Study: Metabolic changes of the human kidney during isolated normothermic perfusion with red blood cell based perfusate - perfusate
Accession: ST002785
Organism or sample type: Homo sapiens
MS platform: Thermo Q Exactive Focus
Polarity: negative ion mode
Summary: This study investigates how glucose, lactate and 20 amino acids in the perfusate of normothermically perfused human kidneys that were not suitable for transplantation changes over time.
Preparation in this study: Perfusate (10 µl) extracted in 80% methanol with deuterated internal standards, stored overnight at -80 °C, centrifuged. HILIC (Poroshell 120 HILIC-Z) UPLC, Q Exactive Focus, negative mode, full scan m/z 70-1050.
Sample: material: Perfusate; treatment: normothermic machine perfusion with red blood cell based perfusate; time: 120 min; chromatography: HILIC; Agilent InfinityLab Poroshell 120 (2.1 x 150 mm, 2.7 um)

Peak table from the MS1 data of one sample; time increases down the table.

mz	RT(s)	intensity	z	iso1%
436.487	203	4.0e4	-	-
488.491	203	3.0e4	-	-
980.666	203	2.8e4	-	-
462.989	203	1.6e5	-	-
248.979	203	1.6e5	-	-
246.982	203	1.1e5	-	-
200.931	203	1.0e5	-	-
356.982	203	8.8e4	-	-
355.984	203	8.4e4	-	-
198.934	203	7.6e4	-	-
258.921	203	6.5e4	-	-
839.996	203	4.0e4	-	-
158.049	203	3.1e4	-	-
496.993	203	3.1e4	-	-
945.000	203	3.0e4	2	95
328.484	204	1.1e5	-	-
837.335	204	4.3e4	-	-
96.987	204	4.0e4	-	-
200.951	204	3.3e4	-	-
182.856	204	2.8e4	-	-
199.970	204	1.9e5	-	-
332.915	204	1.7e5	-	-
299.985	204	6.7e4	-	-
327.485	204	6.6e4	-	-
259.936	204	5.0e4	-	-
254.938	204	1.8e5	-	-
329.482	204	1.2e5	-	-
250.976	204	1.1e5	-	-
303.979	204	1.1e5	-	-
110.917	204	1.1e5	-	-
354.985	204	8.6e4	-	-
135.072	204	4.6e4	-	-
324.944	204	4.5e4	-	-
226.004	205	5.3e4	-	-
305.976	205	4.7e4	-	-
498.324	205	4.5e4	-	-
498.990	205	4.3e4	-	-
312.908	205	1.3e5	-	-
329.922	205	1.1e5	-	-
331.479	205	6.8e4	-	-
837.001	205	4.2e4	-	-
435.488	205	2.9e4	-	-
234.931	205	4.9e4	-	-
291.209	205	4.7e4	-	-
517.989	205	4.3e4	-	-
315.893	205	3.9e4	-	-
358.979	205	3.9e4	-	-
693.999	205	2.9e4	-	-
301.982	206	1.6e5	-	-
460.992	206	1.1e5	-	-
199.954	206	4.6e4	-	-
836.003	206	4.4e4	-	-
411.982	206	4.0e4	-	-
695.330	206	3.9e4	-	-
179.860	206	3.6e4	-	-
408.986	206	3.1e4	-	-
409.986	207	6.7e4	-	-
134.990	207	3.9e4	-	-
500.321	207	3.7e4	-	-
135.074	207	3.4e4	-	-
163.840	207	2.6e5	-	-
356.914	207	4.0e4	-	-
499.656	208	3.7e4	-	-
253.941	208	8.5e4	-	-
357.981	208	4.8e4	-	-
159.942	209	3.4e4	-	-
96.922	210	1.5e5	-	-
278.937	210	4.7e4	-	-
202.960	210	3.9e4	-	-
214.144	210	4.3e4	-	-
165.837	210	2.5e5	-	-
251.945	210	1.1e5	-	-
280.937	210	6.3e4	-	-
174.861	211	5.3e4	-	-
168.832	212	1.0e5	-	-
225.024	212	4.0e4	-	-
185.022	212	6.0e4	-	-
236.092	212	4.0e4	-	-
302.066	212	3.2e4	-	-
215.014	213	3.6e4	-	-
166.835	214	2.5e5	-	-
222.968	214	2.3e5	-	-
215.032	214	1.2e5	-	-
259.022	214	7.6e4	-	-
303.050	214	5.5e4	-	-
123.022	214	4.6e4	-	-
250.948	214	3.1e4	-	-
247.040	214	3.1e4	-	-
177.860	214	5.5e4	-	-
370.158	214	4.4e4	-	-
164.058	214	3.6e4	-	-
279.056	214	4.5e4	-	-
316.889	215	1.4e5	1	23
245.043	215	8.9e4	-	-
214.859	215	4.2e4	-	-
282.934	215	3.0e4	-	-
217.854	215	1.0e5	-	-
239.005	215	9.1e4	-	-
405.132	215	8.4e4	-	-
184.005	215	1.6e5	-	-
237.008	215	8.4e4	-	-
180.859	215	8.1e4	-	-
171.004	216	6.5e4	-	-
385.150	216	3.2e4	-	-
142.925	217	6.6e4	-	-
183.934	217	5.4e4	-	-
247.990	217	3.8e4	-	-
203.946	217	3.3e4	-	-
218.852	217	3.2e4	-	-
134.854	217	4.2e4	-	-
209.999	217	4.1e4	-	-
240.910	217	3.1e4	-	-
369.155	217	2.0e5	-	-
286.925	217	1.7e5	-	-
277.059	217	1.2e5	-	-
186.002	217	1.1e5	-	-
239.912	217	9.2e4	-	-
290.919	217	7.0e4	-	-
149.025	217	5.2e4	-	-
270.797	217	4.1e4	-	-
335.134	217	3.3e4	-	-
236.918	217	3.1e4	-	-
241.002	217	3.0e4	-	-
237.916	218	1.4e5	-	-
173.968	218	1.3e5	-	-
327.072	218	7.1e4	-	-
204.942	218	6.6e4	-	-
217.030	218	4.6e4	-	-
288.922	218	1.6e5	-	-
150.886	218	1.8e5	-	-
162.934	218	6.7e4	-	-
267.036	218	5.3e4	-	-
266.803	218	3.7e4	-	-
154.881	219	5.9e4	-	-
268.801	219	6.5e4	-	-
196.020	219	4.7e4	-	-
152.883	219	1.6e5	-	-
202.108	219	2.8e4	-	-
201.983	220	7.1e4	-	-
157.944	220	3.3e4	-	-
342.025	220	3.2e4	-	-
226.996	220	1.3e5	-	-
126.031	220	4.2e4	-	-
437.972	221	5.8e4	-	-
166.022	221	7.3e4	-	-
265.039	221	5.1e4	-	-
87.045	221	2.2e5	-	-
210.842	221	6.1e4	-	-
231.802	221	3.0e4	-	-
229.119	223	6.8e4	-	-
208.845	223	4.7e4	-	-
228.993	224	4.4e4	-	-
384.007	224	2.8e4	-	-
157.976	225	5.9e4	-	-
230.801	225	3.9e4	-	-
134.936	226	6.8e4	-	-
380.013	227	1.6e5	-	-
234.802	227	4.4e4	-	-
188.093	228	3.1e4	-	-
171.066	228	2.9e4	-	-
228.803	229	2.8e4	-	-
214.021	230	8.4e4	-	-
167.837	230	5.0e4	-	-
151.040	230	4.1e4	-	-
110.036	230	3.2e4	-	-
337.034	231	6.8e4	-	-
335.037	231	1.8e5	-	-
189.113	231	4.2e4	-	-
382.010	232	1.2e5	-	-
167.837	232	5.1e4	-	-
157.036	232	4.4e4	-	-
263.817	232	3.5e4	-	-
243.135	232	3.0e4	-	-
439.969	232	5.8e4	-	-
173.082	232	2.9e4	-	-
113.048	232	1.2e5	-	-
236.799	232	3.4e4	-	-
297.063	233	6.2e4	-	-
174.023	233	1.1e5	-	-
263.084	233	9.2e4	-	-
299.060	233	4.3e4	-	-
333.040	233	1.8e5	-	-
157.027	233	4.5e4	-	-
119.976	235	3.1e4	-	-
261.087	235	2.5e5	-	-
360.059	235	3.3e4	-	-
192.033	236	9.9e4	-	-
134.852	236	6.8e4	-	-
112.019	236	3.4e4	-	-
497.927	236	2.8e4	-	-
117.056	236	2.3e5	-	-
138.890	236	1.3e5	-	-
215.138	236	4.6e4	-	-
114.056	236	4.3e4	-	-
212.839	236	3.4e4	-	-
138.895	236	3.4e4	-	-
255.822	237	4.2e4	-	-
162.940	237	4.1e4	-	-
172.072	239	8.7e4	-	-
261.822	239	4.6e4	-	-
